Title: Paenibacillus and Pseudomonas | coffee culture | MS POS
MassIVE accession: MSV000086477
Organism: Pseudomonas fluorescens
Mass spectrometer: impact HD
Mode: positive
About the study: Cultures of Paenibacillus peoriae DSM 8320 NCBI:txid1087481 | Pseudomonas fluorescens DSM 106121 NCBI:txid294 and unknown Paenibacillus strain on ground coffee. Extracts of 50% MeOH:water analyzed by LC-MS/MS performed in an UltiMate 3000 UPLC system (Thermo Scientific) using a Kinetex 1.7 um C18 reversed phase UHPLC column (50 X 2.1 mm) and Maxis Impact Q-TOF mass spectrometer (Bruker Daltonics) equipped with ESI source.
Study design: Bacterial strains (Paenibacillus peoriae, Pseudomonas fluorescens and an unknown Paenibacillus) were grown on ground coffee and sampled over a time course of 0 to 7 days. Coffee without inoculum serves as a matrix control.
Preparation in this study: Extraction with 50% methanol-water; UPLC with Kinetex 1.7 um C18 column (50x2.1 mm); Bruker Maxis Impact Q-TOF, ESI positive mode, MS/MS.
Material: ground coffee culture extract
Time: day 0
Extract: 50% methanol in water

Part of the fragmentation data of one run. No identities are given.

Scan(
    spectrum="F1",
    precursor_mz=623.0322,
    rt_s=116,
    mz_array=[163.0065,289.9268,331.9396,351.9478,393.9595,413.9671,415.9636,455.9804,457.9764,475.9879,477.9835,540.0029,541.0064,558.0140,623.0328],
    intensity_array=[17.5,4.9,8.0,5.9,18.0,11.0,11.5,15.0,4.8,16.1,32.1,79.3,8.0,29.2,100.0]
)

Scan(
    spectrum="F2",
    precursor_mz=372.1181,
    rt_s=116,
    mz_array=[116.9931,129.0652,135.0068,144.9925,145.9969,149.0250,163.0067,164.0105,165.0187,177.0244,178.0274,195.0593,236.9841,249.0075,254.9965,273.0087,370.1691],
    intensity_array=[7.6,2.5,16.5,18.0,5.7,2.5,100.0,12.0,2.3,11.2,8.3,3.8,2.1,2.2,2.9,6.5,2.1]
)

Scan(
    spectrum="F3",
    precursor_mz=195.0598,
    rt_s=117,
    mz_array=[83.0121,108.9978,110.0292,123.0030,138.0295,139.0320,195.0598],
    intensity_array=[5.8,3.0,23.8,13.3,100.0,7.2,34.1]
)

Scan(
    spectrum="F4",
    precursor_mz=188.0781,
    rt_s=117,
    mz_array=[92.0030,94.0193,95.0038,107.0301,108.0333,122.0215,125.0077,130.0266,131.0124,131.0348,144.0452,145.0508,146.0596,147.0333,158.0263,158.0628,160.0789,171.0597,172.0447,173.0519,186.0618,188.0783],
    intensity_array=[1.8,5.8,8.7,22.9,1.4,1.9,3.8,3.9,1.2,5.6,59.3,10.1,2.2,1.5,1.6,4.3,4.1,1.5,5.9,2.3,2.1,100.0]
)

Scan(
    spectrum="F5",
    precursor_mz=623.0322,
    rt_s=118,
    mz_array=[163.0068,289.9284,331.9390,351.9459,353.9444,393.9591,395.9561,413.9672,415.9642,455.9823,457.9772,475.9888,477.9839,478.9785,540.0033,541.0054,558.0166,623.0323],
    intensity_array=[15.5,4.9,8.9,6.8,4.2,14.8,4.5,12.7,10.5,15.2,4.6,18.6,32.8,4.2,81.6,12.6,27.7,100.0]
)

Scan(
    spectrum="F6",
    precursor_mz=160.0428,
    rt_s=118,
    mz_array=[61.9623,62.9697,79.0050,80.9837,88.9915,93.0126,98.9309,104.9980,105.0255,106.0209,107.0066,110.9902,115.0135,116.9459,116.9924,117.0168,118.0255,119.0192,119.0385,120.0033,130.0263,131.0294,132.0419,133.0152,133.0421,134.9580,135.0082,144.0442,144.9927,145.0429,146.0502,147.0343,147.0642,157.0493,158.0633,160.0431],
    intensity_array=[3.2,7.0,4.5,7.5,100.0,8.8,16.0,3.5,2.9,8.2,10.8,6.6,5.6,8.8,20.0,22.9,7.3,3.2,2.8,14.3,25.5,4.4,15.1,5.7,6.6,5.5,23.1,2.9,4.6,10.8,22.9,5.5,2.8,3.8,5.5,59.7]
)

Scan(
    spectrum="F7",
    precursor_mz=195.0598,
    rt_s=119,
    mz_array=[83.0121,108.9975,110.0292,123.0032,138.0295,139.0320,195.0596],
    intensity_array=[5.8,3.5,21.6,13.6,100.0,5.1,31.8]
)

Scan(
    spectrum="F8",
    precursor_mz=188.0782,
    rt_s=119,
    mz_array=[92.0027,93.0108,94.0193,95.0036,106.0223,107.0302,108.0342,125.0079,130.0267,131.0349,132.0425,144.0451,145.0509,146.0602,158.0272,158.0632,160.0785,172.0449,173.0526,186.0632,188.0782],
    intensity_array=[2.0,1.3,6.3,9.1,1.2,21.5,1.2,4.0,3.2,4.9,1.2,58.4,9.0,1.9,1.5,4.1,3.6,6.5,2.6,1.3,100.0]
)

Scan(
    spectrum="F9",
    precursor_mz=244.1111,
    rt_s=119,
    mz_array=[83.9960,86.0494,107.0302,116.9929,123.0040,125.0074,131.0335,144.9938,150.0564,158.0641,163.0060,186.0621,187.0668,214.0607,215.0643,216.0702,229.0858,230.0882,242.0968,242.1505,244.1113],
    intensity_array=[4.6,3.3,2.0,2.2,3.8,2.6,2.1,2.0,2.5,2.6,3.2,18.7,4.7,100.0,14.6,2.4,76.2,8.7,2.1,2.0,40.3]
)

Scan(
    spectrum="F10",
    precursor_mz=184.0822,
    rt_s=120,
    mz_array=[79.0052,80.9871,94.0193,95.0075,97.0211,103.0103,105.0016,105.0260,106.0257,107.0303,107.9992,110.0179,111.0022,118.9814,119.9824,122.9615,123.9995,125.0078,129.0370,130.0269,131.0347,136.0414,137.0363,138.9845,139.0411,142.9995,144.0457,145.0482,158.0660,164.0182,165.0220,167.0382,168.0426,171.0592,182.0499,182.0870],
    intensity_array=[15.5,5.1,5.4,4.4,6.1,34.3,4.0,100.0,4.2,19.2,4.1,5.8,5.0,7.5,4.1,3.9,4.1,7.9,4.0,16.7,8.2,5.3,8.5,5.8,8.4,4.2,54.4,8.5,6.2,4.3,4.6,6.9,8.5,7.8,4.4,5.4]
)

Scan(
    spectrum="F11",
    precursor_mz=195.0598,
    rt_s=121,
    mz_array=[83.0120,108.9971,110.0288,123.0033,138.0294,139.0320,195.0598],
    intensity_array=[6.7,4.0,24.3,13.3,100.0,6.3,30.2]
)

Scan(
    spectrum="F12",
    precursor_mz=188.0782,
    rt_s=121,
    mz_array=[92.0033,94.0195,95.0038,106.0228,107.0300,108.0352,122.0208,125.0079,130.0270,131.0346,144.0453,145.0511,146.0604,158.0267,158.0632,160.0785,172.0444,173.0518,186.0618,188.0781],
    intensity_array=[2.4,7.7,9.6,1.6,22.4,1.6,1.4,4.8,3.7,4.6,63.7,9.5,2.9,1.5,3.4,4.0,7.5,3.1,1.7,100.0]
)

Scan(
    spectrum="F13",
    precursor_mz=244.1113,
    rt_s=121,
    mz_array=[83.9961,86.0483,123.0045,158.0618,163.0073,186.0627,187.0666,214.0608,215.0647,229.0865,230.0890,242.0962,244.1118],
    intensity_array=[3.1,3.0,3.1,2.4,2.3,17.2,3.7,100.0,15.0,63.2,7.1,2.2,34.4]
)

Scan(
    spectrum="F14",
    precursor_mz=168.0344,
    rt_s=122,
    mz_array=[79.9996,91.0076,94.0209,95.0042,95.9992,97.0029,97.0194,106.0210,107.0193,108.0010,109.0167,110.0183,117.0149,120.0380,121.0362,122.0203,123.0288,124.0014,124.0375,126.0166,127.0025,133.0164,133.0353,134.0223,136.0393,137.0457,138.0172,138.0525,147.0339,148.0419,150.0191,150.0513,153.0402,154.0220,166.0522,166.0904],
    intensity_array=[4.5,5.3,4.7,4.3,100.0,7.3,2.1,2.5,4.3,2.0,2.5,5.2,3.1,4.4,3.4,5.0,2.3,2.8,6.1,11.7,3.1,2.3,2.2,2.5,8.7,5.1,3.0,5.0,2.6,6.0,2.2,2.4,2.5,2.3,5.1,24.7]
)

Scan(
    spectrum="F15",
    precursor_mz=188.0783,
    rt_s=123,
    mz_array=[92.0034,93.0110,94.0194,95.0038,106.0222,107.0301,108.0343,122.0198,125.0083,130.0267,131.0348,144.0451,145.0507,146.0601,158.0261,158.0630,160.0789,172.0444,173.0513,186.0620,188.0784],
    intensity_array=[2.9,1.5,7.8,9.7,2.2,22.9,2.3,1.2,4.6,4.1,4.7,61.8,10.4,2.2,1.9,4.2,4.3,7.5,3.1,2.1,100.0]
)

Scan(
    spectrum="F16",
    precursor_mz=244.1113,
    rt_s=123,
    mz_array=[83.9968,86.0486,107.0285,116.9936,120.0394,125.0077,144.0455,144.9918,158.0624,160.0796,186.0628,187.0644,197.1004,214.0608,215.0639,229.0860,230.0900,242.0911,244.1116],
    intensity_array=[5.9,4.9,2.3,2.7,2.4,2.3,2.2,2.0,4.2,2.0,19.6,2.4,2.0,100.0,13.7,74.4,10.8,2.3,41.3]
)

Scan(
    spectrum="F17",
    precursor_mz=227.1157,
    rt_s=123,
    mz_array=[67.9992,86.0130,86.0490,93.0247,110.0207,114.0142,114.0495,116.9942,120.0404,121.0237,124.0361,124.9525,134.0254,135.0064,136.0741,142.9662,143.0492,148.0393,151.0411,152.0394,153.1051,157.0542,160.9774,163.0072,164.0744,170.0384,181.1050,183.0423,190.0950,199.1187,200.0434,202.0967,208.0745,215.0666,225.1000,227.1135],
    intensity_array=[12.0,52.8,31.5,12.9,14.3,39.5,21.7,18.1,15.0,32.9,20.6,13.3,15.1,19.6,28.6,23.7,12.0,13.8,17.4,12.6,19.9,16.5,23.7,58.8,41.5,43.7,24.8,14.3,16.3,29.6,20.7,11.9,12.3,62.1,14.2,100.0]
)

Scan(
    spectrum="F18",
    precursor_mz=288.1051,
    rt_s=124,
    mz_array=[98.9313,107.0309,120.0419,135.0062,136.0384,148.0395,150.0556,152.0371,162.0588,163.0077,184.0459,186.0628,198.0284,200.0784,202.0591,212.0454,214.0595,216.0755,226.0592,228.0788,229.0816,230.0573,242.0610,242.0957,243.1000,244.0755,244.1101,254.0611,258.0560,259.0590,272.0734,273.0803,274.0850,286.0923,286.1253,288.1052],
    intensity_array=[5.6,7.0,5.9,7.0,6.9,5.8,5.9,7.5,8.2,6.5,6.0,6.4,18.6,7.2,6.7,14.5,9.6,7.5,5.6,12.7,5.5,16.8,5.6,23.9,13.6,11.5,8.6,5.4,30.9,5.8,11.9,66.5,10.1,18.8,24.5,100.0]
)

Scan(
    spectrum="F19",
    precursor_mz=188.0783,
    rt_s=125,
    mz_array=[92.0031,93.0112,94.0194,95.0037,106.0229,107.0303,108.0341,115.0128,122.0203,125.0088,130.0265,131.0349,132.0421,144.0451,145.0514,146.0238,146.0597,147.0335,158.0264,158.0627,160.0417,160.0799,172.0446,173.0522,186.0620,188.0781],
    intensity_array=[2.7,2.2,9.4,10.0,2.3,23.5,1.3,1.3,1.4,4.9,3.7,5.2,1.4,64.6,11.4,1.4,2.7,1.8,1.7,3.8,1.3,3.6,7.1,2.3,2.6,100.0]
)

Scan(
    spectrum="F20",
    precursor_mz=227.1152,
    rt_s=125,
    mz_array=[67.9966,70.0137,71.9926,86.0121,86.0483,95.0034,95.9995,98.0509,105.0271,108.0027,114.0140,114.0495,120.0419,121.0266,126.0166,135.0059,136.0752,137.0231,138.0532,142.9656,148.0766,152.0358,153.0229,153.1056,157.0564,163.0062,164.0761,170.0377,172.0434,181.1049,184.0490,190.0946,199.1153,200.0426,215.0681,227.1164],
    intensity_array=[19.8,13.8,11.8,74.3,16.4,11.4,12.4,12.5,12.1,16.9,48.6,28.8,14.2,11.3,14.3,16.3,54.1,19.4,11.0,19.0,20.2,10.5,12.4,18.3,11.0,22.3,56.2,56.3,10.0,10.7,12.1,29.8,28.9,19.3,47.3,100.0]
)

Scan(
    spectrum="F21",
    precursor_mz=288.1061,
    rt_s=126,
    mz_array=[95.9987,108.0005,134.0587,136.0368,137.0229,149.0255,150.0553,151.0388,163.0078,172.0437,174.0606,198.0260,199.0341,200.0815,202.0605,212.0439,214.0643,225.0576,226.0639,228.0785,229.0808,230.0554,232.0704,240.0453,242.0951,243.1020,244.0784,244.1088,254.0591,258.0558,272.0731,273.0816,274.0836,286.0898,286.1241,288.1055],
    intensity_array=[6.2,10.2,6.8,8.0,7.0,7.5,8.9,6.2,8.1,7.5,6.6,29.1,9.3,6.1,8.7,21.9,8.0,6.7,12.8,10.9,8.6,14.3,5.9,6.5,28.9,12.9,8.9,8.8,8.4,22.0,11.7,63.2,13.0,23.3,26.9,100.0]
)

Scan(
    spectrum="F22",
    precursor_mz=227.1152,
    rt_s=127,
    mz_array=[67.9976,86.0127,86.0493,91.0069,95.0037,108.0023,114.0150,114.0504,120.0405,121.0257,122.0222,133.0508,134.0221,136.0745,137.0708,143.0467,153.1022,159.0224,163.0927,164.0738,167.0401,170.0387,171.0640,172.0459,179.0896,180.0727,182.0634,190.0939,199.1176,208.0718,208.1077,210.0866,214.0626,215.0704,225.1034,227.1150],
    intensity_array=[19.4,74.7,17.1,11.4,11.7,11.1,33.5,40.5,13.3,10.3,9.4,9.3,10.3,36.2,8.8,12.8,17.0,14.4,9.4,46.4,16.6,28.2,9.6,12.7,21.2,15.2,10.0,22.6,26.5,8.9,10.0,9.3,9.4,25.0,9.2,100.0]
)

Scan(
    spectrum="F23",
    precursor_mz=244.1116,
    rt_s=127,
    mz_array=[83.9969,86.0483,107.0303,108.0013,109.0345,122.0199,123.0047,125.0067,129.0300,134.0232,136.0368,137.0225,144.0463,149.0737,158.0624,160.0795,172.0452,174.0584,182.0634,185.0780,186.0628,187.0654,188.0453,197.1022,198.0643,200.0784,202.0602,202.0942,214.0610,215.0636,229.0861,230.0899,231.0677,242.0619,242.0977,244.1115],
    intensity_array=[9.5,4.5,3.1,4.9,2.3,3.0,4.5,2.5,2.4,2.7,3.6,2.4,3.3,8.6,6.2,2.1,4.0,2.3,2.2,2.8,22.3,3.7,2.4,2.5,2.9,2.6,3.1,2.2,100.0,12.0,58.4,9.9,2.8,2.1,5.9,43.1]
)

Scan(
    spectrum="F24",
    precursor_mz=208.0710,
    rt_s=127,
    mz_array=[91.0082,106.0206,108.0367,110.0172,118.0246,119.0088,120.0115,122.0213,125.0320,126.0167,134.0207,134.0611,136.0388,137.0437,138.0188,144.0435,146.0248,147.0089,147.0614,148.0118,148.0402,150.0188,150.0559,151.0274,160.0420,162.0216,162.0575,164.0399,164.0742,165.0732,172.0434,178.0559,190.0585,206.0532,206.0910,208.0697],
    intensity_array=[20.1,2.4,2.8,4.3,3.6,55.4,4.6,5.7,3.2,3.0,7.8,3.8,3.4,2.4,5.6,2.9,6.1,100.0,3.3,9.3,11.8,3.1,4.5,2.8,7.6,2.7,3.4,3.4,15.9,2.7,2.5,4.0,4.0,7.0,6.7,6.0]
)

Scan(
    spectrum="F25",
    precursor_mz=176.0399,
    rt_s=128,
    mz_array=[79.0056,79.9999,80.9846,88.9912,91.0068,95.9985,103.0110,105.0258,106.0220,107.0299,108.0017,109.0072,117.0157,118.0245,120.0405,121.0453,125.0091,126.0167,126.9880,130.0272,131.0335,132.0428,133.0154,133.0503,134.0226,135.0267,144.0450,145.0443,146.0244,147.0324,148.0407,148.0775,158.0269,159.0345,174.0609,176.0402],
    intensity_array=[4.1,5.4,7.5,3.3,2.6,6.2,4.8,7.6,9.6,15.7,100.0,7.2,3.9,5.4,85.8,4.5,2.5,9.3,4.0,5.6,3.7,18.6,34.8,4.0,74.7,6.0,4.6,2.7,17.7,14.6,20.6,5.3,3.2,2.7,12.7,42.4]
)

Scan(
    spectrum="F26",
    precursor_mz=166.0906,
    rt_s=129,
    mz_array=[89.9953,91.0076,93.0221,94.0192,95.9992,97.0029,105.0012,106.0217,108.0018,108.0377,109.0096,109.0349,121.0389,122.0213,122.0449,123.0038,123.0282,123.0520,124.0351,125.0051,131.0312,134.0229,136.0382,137.0352,138.0186,139.0260,147.9869,148.0405,149.0052,149.0461,150.0287,150.0566,151.0638,164.0399,164.0736,166.0904],
    intensity_array=[3.4,4.1,4.1,4.0,100.0,6.0,2.9,2.9,3.4,2.9,4.3,2.9,4.6,8.3,10.3,3.9,5.5,5.1,6.9,2.5,2.5,4.7,10.8,2.6,5.3,2.7,2.5,8.2,3.5,3.3,3.6,7.6,3.6,4.6,11.2,24.1]
)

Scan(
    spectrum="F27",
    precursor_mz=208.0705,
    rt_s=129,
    mz_array=[91.0084,96.0003,108.0020,110.0168,118.0226,119.0086,120.0128,122.0212,123.0273,125.0307,126.0164,134.0234,134.0591,136.0371,138.0183,146.0255,147.0088,148.0117,148.0403,148.0752,150.0192,150.0568,151.0268,152.0365,160.0432,162.0595,164.0374,164.0757,165.0764,178.0562,188.0421,190.0599,192.0755,206.0581,206.0913,208.0703],
    intensity_array=[23.1,2.4,2.8,2.8,2.8,63.2,5.2,3.9,2.3,3.0,4.5,9.0,2.3,4.9,7.0,7.3,100.0,7.0,7.8,3.5,3.9,5.5,5.5,3.0,6.3,6.7,5.7,4.0,2.8,3.8,3.4,3.9,2.5,5.1,5.6,8.3]
)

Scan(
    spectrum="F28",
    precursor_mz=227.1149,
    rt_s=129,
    mz_array=[86.0118,108.0017,114.0137,114.0504,121.0256,124.0257,124.9836,125.0294,126.0183,136.0732,137.0246,137.0752,144.0440,149.0729,151.0440,152.0361,158.0616,159.0217,163.0904,164.0356,164.0759,170.0367,171.0579,172.0461,179.0885,180.0735,181.0499,184.0471,186.0641,199.1147,200.0475,201.0169,208.0696,212.0785,215.0686,227.1151],
    intensity_array=[54.1,32.5,52.9,37.5,39.5,27.2,21.9,27.9,20.6,41.7,28.1,25.0,29.0,44.7,20.9,26.1,19.7,30.4,33.9,19.9,25.4,47.9,24.8,29.0,37.6,44.1,26.7,20.6,30.4,37.5,31.7,32.3,20.1,20.5,79.8,100.0]
)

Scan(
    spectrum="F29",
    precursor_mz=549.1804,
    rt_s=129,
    mz_array=[138.0298,163.0067,164.0107,195.0599,196.0632,311.0516,329.0622],
    intensity_array=[3.1,26.5,3.1,100.0,11.6,2.8,4.3]
)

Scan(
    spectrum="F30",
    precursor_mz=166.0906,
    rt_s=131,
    mz_array=[79.0036,80.9843,86.0129,89.9959,91.0088,95.0043,95.0153,95.9992,107.0194,108.0046,108.0355,109.0104,109.0328,110.0181,120.0414,121.0353,122.0451,123.0260,123.0514,124.0370,126.0180,132.0302,133.0168,136.0372,137.0455,138.0550,146.0268,147.0545,148.0399,149.0241,149.0508,151.0631,164.0375,164.0746,164.1138,166.0913],
    intensity_array=[3.3,2.7,4.4,4.9,3.3,3.5,3.6,100.0,4.7,5.7,2.7,5.8,4.3,8.3,4.9,14.1,11.3,7.1,11.1,7.6,3.6,4.4,2.8,9.1,5.1,3.1,3.3,4.3,13.3,6.1,3.1,6.3,7.2,14.9,2.8,24.3]
)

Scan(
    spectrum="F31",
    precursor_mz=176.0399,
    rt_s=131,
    mz_array=[77.9853,80.0012,80.9849,91.0083,92.0041,95.9990,103.0115,105.0260,106.0221,107.0303,108.0015,109.0070,118.0239,120.0405,121.0426,122.0209,125.0084,126.0169,130.0272,131.0343,132.0429,133.0139,133.0508,134.0226,135.0260,144.0444,146.0252,146.0604,147.0319,148.0406,148.0759,149.0449,159.0372,160.0418,174.0601,176.0406],
    intensity_array=[3.4,4.4,6.2,8.5,4.0,4.4,4.7,5.9,15.5,20.7,53.2,7.4,12.2,93.6,6.4,5.4,3.3,6.8,9.0,4.6,23.1,21.7,6.8,100.0,6.7,6.6,16.4,3.8,20.7,22.6,6.0,4.0,3.4,3.7,21.8,49.2]
)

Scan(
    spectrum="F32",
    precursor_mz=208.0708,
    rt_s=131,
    mz_array=[91.0082,106.0223,108.0016,115.0122,119.0087,122.0206,125.0313,126.0153,132.0399,134.0229,136.0386,138.0182,146.0250,147.0091,147.0326,147.0558,148.0115,148.0406,149.0499,150.0224,150.0568,151.0282,152.0358,160.0416,162.0219,162.0581,163.0290,163.0617,164.0392,164.0751,165.0711,188.0413,190.0577,206.0541,206.0895,208.0697],
    intensity_array=[25.8,6.1,7.9,7.2,77.3,7.3,7.3,7.5,6.8,16.6,11.9,15.5,17.3,100.0,11.8,10.7,11.6,23.3,6.6,6.3,10.8,33.5,6.1,9.1,14.1,15.1,6.1,5.8,14.9,14.2,5.8,12.6,12.1,13.0,13.9,9.5]
)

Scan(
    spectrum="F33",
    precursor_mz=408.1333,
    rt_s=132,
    mz_array=[138.0293,153.0090,166.0139,175.0199,194.0520,195.0602,196.0629,201.0452,204.0363,210.0509,213.0482,216.0375,217.0446,218.0488,223.0436,232.0495,233.0504,235.0578,241.0554,242.0559,269.0380,273.0305,287.0493,320.0918,321.0924,329.1003,406.1434,406.1787],
    intensity_array=[4.9,2.5,3.5,4.1,5.6,88.3,10.5,2.2,9.9,5.5,2.3,3.0,38.9,2.7,4.5,69.4,3.5,9.3,100.0,4.7,3.7,2.5,6.9,42.1,2.4,2.5,4.5,6.2]
)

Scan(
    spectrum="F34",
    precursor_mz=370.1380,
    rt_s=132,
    mz_array=[119.0087,144.9930,147.0089,148.0123,163.0068,176.0403,177.0244,195.0594,196.0628,197.1002,208.0701,368.1379],
    intensity_array=[4.1,2.6,100.0,10.7,6.7,2.4,5.9,10.6,2.1,2.6,13.7,2.6]
)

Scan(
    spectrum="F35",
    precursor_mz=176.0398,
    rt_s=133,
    mz_array=[80.0007,80.9841,91.0069,92.0028,95.9995,103.0118,104.0058,105.0253,106.0223,107.0298,108.0021,117.0158,118.0238,119.0306,120.0404,121.0440,125.0081,126.0168,126.9880,130.0271,131.0315,132.0432,133.0146,133.0476,134.0225,135.0261,144.0440,146.0243,146.0577,147.0324,148.0409,148.0771,150.0205,160.0440,174.0605,176.0404],
    intensity_array=[3.7,7.2,5.4,4.8,5.7,3.8,4.3,4.1,14.5,15.2,45.5,4.4,9.9,3.6,89.9,6.7,4.1,3.9,6.2,8.9,5.8,26.4,19.8,7.4,100.0,5.5,7.1,14.5,4.6,30.7,21.8,10.1,3.4,5.5,22.8,43.9]
)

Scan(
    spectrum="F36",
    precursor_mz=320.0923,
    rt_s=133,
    mz_array=[95.9983,120.0401,147.0087,161.0290,164.0393,173.0625,176.0405,195.0593,203.0611,204.0405,204.0749,216.0771,225.1375,230.0584,230.0985,232.0466,232.0730,241.0563,244.0716,258.0884,260.0734,272.0746,272.1085,273.1110,274.0922,274.1247,275.1223,282.0946,300.1057,301.1029,302.0893,302.1205,303.1180,304.1006,318.1220,318.1512],
    intensity_array=[16.5,7.6,9.4,7.1,7.7,17.2,9.6,27.8,9.4,9.2,7.9,9.3,9.1,9.9,8.1,9.8,8.1,21.8,7.8,9.0,8.7,11.1,15.0,7.5,7.4,10.4,11.9,7.7,26.0,9.1,14.4,19.1,11.8,12.4,100.0,61.0]
)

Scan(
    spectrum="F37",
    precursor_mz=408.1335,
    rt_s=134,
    mz_array=[138.0287,151.0535,153.0080,166.0147,175.0200,194.0543,195.0600,196.0629,201.0459,204.0359,210.0515,216.0373,217.0447,218.0499,223.0437,232.0493,234.0491,235.0560,241.0549,242.0575,243.0524,269.0355,273.0314,287.0477,320.0930,321.0932,406.1709],
    intensity_array=[5.5,2.8,2.1,3.9,3.9,4.8,100.0,11.8,3.0,10.0,6.9,5.2,26.8,2.0,5.3,67.4,2.1,8.8,93.6,4.2,2.6,3.5,3.3,5.0,43.2,2.8,7.9]
)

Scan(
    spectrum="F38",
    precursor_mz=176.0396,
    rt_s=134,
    mz_array=[79.0048,80.9845,91.0079,95.9997,103.0105,105.0263,106.0222,107.0301,108.0017,108.0381,109.0090,117.0161,118.0249,120.0409,121.0438,125.0070,126.0165,126.9874,130.0269,131.0323,132.0434,133.0142,133.0499,134.0227,135.0249,144.0447,146.0248,146.0592,147.0326,148.0400,148.0775,149.0461,160.0402,161.0490,174.0605,176.0404],
    intensity_array=[3.5,6.8,3.5,6.8,3.4,3.1,12.1,17.1,42.9,3.2,4.9,3.0,8.1,85.9,6.0,5.1,4.8,4.0,5.0,3.6,21.9,16.6,9.2,100.0,6.1,7.3,8.7,2.9,25.9,19.2,5.1,3.6,3.9,3.0,13.0,39.3]
)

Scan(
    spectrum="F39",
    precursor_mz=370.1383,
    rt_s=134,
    mz_array=[86.0490,90.0082,119.0083,129.0265,138.0287,144.9933,147.0088,147.0407,148.0135,163.0072,176.0409,177.0249,177.0725,190.0566,195.0603,196.0626,197.1010,208.0708,223.0836,368.1385],
    intensity_array=[2.6,2.7,3.1,2.7,3.3,5.3,100.0,3.5,9.5,10.5,3.6,10.9,2.2,3.0,24.2,2.8,6.6,11.5,3.9,5.2]
)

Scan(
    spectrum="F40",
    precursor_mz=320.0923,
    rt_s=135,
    mz_array=[95.9996,110.9994,124.0359,126.0162,136.0391,138.0283,141.0643,152.0365,161.0271,173.0630,174.0639,175.0509,176.0394,188.0412,190.0597,192.0764,195.0592,202.0611,204.0751,225.1374,230.0570,241.0560,246.0877,258.0902,260.0703,272.1096,274.0906,274.1265,276.1077,300.1053,302.0865,302.1225,304.1019,318.0816,318.1190,318.1503],
    intensity_array=[15.0,6.3,6.4,7.4,10.3,5.9,5.8,6.2,6.7,6.8,6.5,6.5,8.3,7.6,7.0,9.5,23.1,6.4,10.9,6.9,7.0,9.0,6.0,5.8,6.0,10.1,12.2,5.9,8.9,14.8,15.3,10.0,7.1,25.4,100.0,70.1]
)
